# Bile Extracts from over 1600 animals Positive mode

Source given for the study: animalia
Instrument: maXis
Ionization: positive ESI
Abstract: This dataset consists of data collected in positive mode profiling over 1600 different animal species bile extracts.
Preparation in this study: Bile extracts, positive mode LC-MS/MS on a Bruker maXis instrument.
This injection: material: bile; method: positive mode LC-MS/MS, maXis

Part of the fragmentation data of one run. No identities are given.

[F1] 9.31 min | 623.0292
158.9619:23 216.9172:33 226.9542:39 413.9765:24 415.9731:34 455.9770:25 477.9857:44 539.9927:54 558.0173:41 623.0342:100

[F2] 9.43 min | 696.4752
158.9689:9 200.9504:12 216.9230:9 218.9189:8 226.9515:13 270.9740:5 560.4359:16 560.4972:100 561.5032:25 562.5048:8

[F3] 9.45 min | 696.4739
158.9683:16 200.9555:16 216.9210:14 218.9206:15 226.9475:37 421.2362:8 560.5032:100 561.4492:15 561.5023:39 562.5110:8

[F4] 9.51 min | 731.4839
158.9644:11 184.0708:29 216.9277:13 226.9504:14 663.3741:11 663.4901:100 664.3530:10 664.4929:48 665.4977:16 672.5848:12

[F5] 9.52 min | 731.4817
184.0742:22 200.9568:7 226.9475:13 663.4962:100 664.3801:7 664.4997:57 665.4296:7 665.4944:10 672.6257:33 673.6350:18

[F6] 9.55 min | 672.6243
134.9969:2 200.9537:3 216.9206:5 218.9246:1 226.9534:3 336.9187:2 614.4740:1 669.5040:1 670.6037:1 672.6196:100

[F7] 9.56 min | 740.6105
135.0041:7 200.9480:15 216.9242:6 226.9512:13 270.9782:5 672.4756:10 672.6192:100 673.5240:7 673.6310:63 674.6312:10

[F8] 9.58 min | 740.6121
200.9568:11 216.9252:5 226.9525:6 613.4862:7 672.5445:19 672.6259:100 673.5278:6 673.6241:61 674.6183:12

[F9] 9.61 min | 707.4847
184.0746:20 200.9537:5 325.2033:5 335.2252:4 639.3103:6 639.4971:100 640.4952:52 641.5062:11

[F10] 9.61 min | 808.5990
146.9862:15 200.9563:6 216.9255:12 226.9544:8 623.4683:7 672.6202:100 673.5037:8 673.6262:33 674.6310:14 751.5151:6

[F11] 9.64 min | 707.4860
158.9686:8 184.0750:24 200.9546:5 216.9189:7 226.9553:14 325.2067:8 639.4917:100 640.4984:34 641.4517:5 641.4996:15

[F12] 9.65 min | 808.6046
146.9846:11 184.0747:5 200.9562:7 226.9537:10 270.9825:5 336.9337:8 672.6300:100 673.4685:5 673.6269:56 674.6257:16

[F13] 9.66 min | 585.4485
135.0073:13 176.0714:8 187.0452:5 200.9464:5 216.9301:6 222.8854:5 511.3611:6 529.3954:19 530.3874:5 585.4503:100

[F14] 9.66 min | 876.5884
135.0048:8 158.9673:100 216.9166:10 226.9498:89 421.2245:8 639.4947:11 640.4975:11 672.6243:22 673.6293:14 873.6740:9

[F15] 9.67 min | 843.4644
158.9674:81 200.9568:8 216.9037:7 216.9259:7 226.8948:7 226.9518:100 227.9560:7 312.0397:8 639.4919:11 672.5874:8

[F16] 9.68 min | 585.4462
134.9911:7 135.0039:9 158.9695:10 226.9559:6 331.2253:7 333.1516:7 511.3565:12 512.3801:7 529.3837:7 585.4504:100

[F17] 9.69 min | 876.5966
146.9873:15 158.9653:60 200.9591:9 216.9268:9 226.9531:100 270.9594:10 336.9172:9 340.9824:8 672.5821:12 672.6299:20

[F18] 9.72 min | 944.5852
158.9661:31 226.9506:100 227.9534:10 228.9630:8 270.9829:9 294.9352:10 672.6290:9 673.6255:8 810.5245:5 810.5931:8

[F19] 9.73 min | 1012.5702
158.9602:19 176.0609:5 208.8892:5 216.9166:9 218.9214:7 226.9525:100 270.9745:11 336.9329:5 362.9221:5 672.6232:19

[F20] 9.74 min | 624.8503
158.9696:8 200.9570:10 216.9235:24 218.9187:10 226.9514:43 540.0016:16 558.0164:9 621.9271:16 622.0270:100 623.0297:30

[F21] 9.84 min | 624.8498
158.9671:24 200.9441:8 216.9276:19 226.9511:36 477.9940:6 540.0078:17 558.0132:8 621.9435:13 622.0306:100 623.0181:11

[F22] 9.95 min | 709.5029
495.2448:7 607.3918:5 641.5129:100 642.5140:39 643.5203:15 663.4467:5

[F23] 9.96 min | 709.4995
200.9487:5 327.2295:4 551.2833:5 607.3902:4 641.3477:6 641.5102:100 642.5107:45 643.5226:12

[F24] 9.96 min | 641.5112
176.0744:5 200.9561:8 270.9897:6 283.2608:16 284.2668:12 311.2996:16 312.2993:6 436.9938:5 639.4836:11 641.5146:100

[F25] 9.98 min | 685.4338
216.9238:4 226.9495:2 615.4961:43 616.4922:18 617.5178:4 685.4370:100

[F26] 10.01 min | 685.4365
313.2618:4 315.1905:3 615.4931:64 616.4968:30 617.4937:6 685.4360:100

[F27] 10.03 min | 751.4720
135.0042:13 200.9434:9 216.9199:16 226.9075:10 226.9508:28 313.2791:8 615.4976:100 616.4489:18 616.4974:31 617.5094:8

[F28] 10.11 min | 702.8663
158.9351:6 158.9667:31 184.0719:22 226.9522:100 227.9555:7 294.9303:6 362.9342:12

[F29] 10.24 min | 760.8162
158.9639:24 184.0738:66 216.9226:65 218.9170:18 226.9507:100 294.9379:13 352.8813:22 362.8969:13 362.9299:20 421.2365:11

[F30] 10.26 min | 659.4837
135.0029:6 216.9270:5 226.9489:20 291.1817:5 301.2148:7 590.5444:5 591.4955:100 592.4980:42 656.5886:5 656.6347:11

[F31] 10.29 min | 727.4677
134.9956:5 158.9684:12 226.9522:7 542.4984:6 591.3705:7 591.4935:100 592.4910:35 593.5021:11 685.4373:18 686.4431:8

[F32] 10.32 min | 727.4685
158.9653:13 226.9397:7 421.2371:6 542.4811:9 591.4354:28 591.4956:100 592.4960:34 593.5033:8 685.4386:27 686.4143:11

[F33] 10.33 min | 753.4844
158.9673:6 226.9402:5 617.3608:5 617.4257:15 617.5029:100 618.4371:11 618.5112:36 619.5153:14 686.6345:24 687.6324:8

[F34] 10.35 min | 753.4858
158.9680:14 216.9285:10 226.9539:19 617.3326:7 617.5091:100 618.5123:56 619.5246:7 686.6384:54 687.5668:7 687.6405:24

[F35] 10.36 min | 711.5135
200.9534:8 218.9221:4 226.9453:11 327.2148:6 437.2114:4 643.4212:10 643.5256:100 644.5330:39 645.3669:4 645.5061:9

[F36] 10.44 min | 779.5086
134.9979:6 146.9877:11 158.9657:6 226.9548:6 263.2376:6 373.2224:7 643.3918:9 643.5303:100 644.5327:41 645.5409:10

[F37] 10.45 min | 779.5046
146.9783:8 158.9602:13 200.9345:10 200.9516:9 226.9469:17 244.9850:9 597.4812:11 643.5236:100 644.5209:61 645.5189:16

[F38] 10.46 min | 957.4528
158.9661:32 226.9518:100 294.9435:10

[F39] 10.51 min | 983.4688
158.9649:21 162.0506:4 200.9513:5 216.9220:9 222.9635:4 226.9518:100 228.9589:5 294.9370:11 362.9260:6 780.5809:5

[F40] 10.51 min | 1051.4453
158.9348:5 158.9639:10 211.0428:5 216.9227:7 226.9518:100 270.9759:10 294.9334:12 358.9362:5 362.9241:14 430.8756:6

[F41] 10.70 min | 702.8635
158.9651:26 184.0714:12 226.9510:100 227.9572:6 294.9376:6 362.9161:6

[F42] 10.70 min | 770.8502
158.9624:15 226.9485:100 227.9574:5 294.9344:12 362.9265:19 430.9112:14

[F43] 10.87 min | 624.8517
158.9622:18 200.9573:9 216.9191:15 226.9540:18 421.2353:9 477.9887:21 558.0193:12 621.9496:11 622.0249:100 623.0415:18

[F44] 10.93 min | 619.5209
158.9673:30 281.0002:46 351.9638:32 393.9777:52 455.9940:34 477.9909:65 540.0061:100 558.0179:79 617.4667:29 619.5163:62

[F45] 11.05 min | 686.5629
135.0080:7 216.9393:5 226.9468:6 317.2079:100 318.1904:12 318.2238:9 319.2152:5 619.5221:12 620.5377:6 686.5594:19

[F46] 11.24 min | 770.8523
158.9665:12 226.9528:100 294.9356:9 362.9254:11 430.9144:6

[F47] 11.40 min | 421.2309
135.0046:11 141.0882:6 146.9829:63 203.0517:13 221.0203:7 221.0568:51 321.1404:71 322.1280:7 322.1546:8 421.2273:100

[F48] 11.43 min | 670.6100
116.0797:4 158.9585:4 159.9745:4 188.0410:4 226.9552:12 277.1424:4 311.3023:10 312.2732:4 329.2370:4 670.6073:100

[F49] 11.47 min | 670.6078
135.0088:3 216.8236:2 226.9523:5 282.2413:2 303.2221:2 312.2927:4 329.0417:2 395.1498:2 670.6044:100

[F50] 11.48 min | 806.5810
158.9606:7 184.0770:8 226.9498:23 264.2640:8 270.9814:7 670.4442:13 670.6050:100 671.6172:64 672.5999:18 673.5999:7

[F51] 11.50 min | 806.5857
146.9829:11 226.9469:9 670.6080:100 671.6149:63 672.6213:14

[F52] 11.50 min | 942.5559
158.9670:30 226.9133:6 226.9523:100 270.9644:4 294.9359:17 367.2273:4 670.6067:20 671.6125:9

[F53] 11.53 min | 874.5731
158.9652:73 226.9123:7 226.9511:100 260.9480:5 362.9369:6 364.1932:7 670.6068:21 671.5948:9 672.6065:6 751.5166:6

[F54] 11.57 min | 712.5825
134.9736:5 226.9530:11 243.9366:10 270.9887:6 373.1987:6 644.5944:100 645.5311:10 645.5950:29 646.5087:6 646.5723:12

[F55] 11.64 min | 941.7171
158.9668:44 226.9499:100 294.9357:10 319.2244:8 362.9134:8 670.5698:7 670.6125:8 671.6176:7 939.7779:7 941.7161:27

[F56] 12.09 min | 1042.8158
158.9621:13 226.9527:100 270.9749:9 294.9354:22 362.9239:73 406.9538:9 430.9155:44 498.8975:18 566.8798:16 634.8784:7

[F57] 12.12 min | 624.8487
158.9685:24 200.9542:28 216.9231:27 218.9235:12 226.9533:43 331.9553:8 540.0108:28 621.9285:16 622.0285:100 623.0432:38

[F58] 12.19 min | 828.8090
184.0599:21 184.0776:17 200.9533:24 216.9204:31 218.9126:16 226.9491:100 352.8943:19 362.9230:18 420.8850:16 430.9027:14

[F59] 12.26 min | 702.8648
158.9659:18 184.0744:34 226.9517:100 362.9240:11 430.9145:4

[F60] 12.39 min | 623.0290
331.9516:14 393.9727:19 413.9773:21 455.9921:23 475.9932:29 477.9845:46 540.0001:100 541.0154:18 558.0161:38 623.0334:97
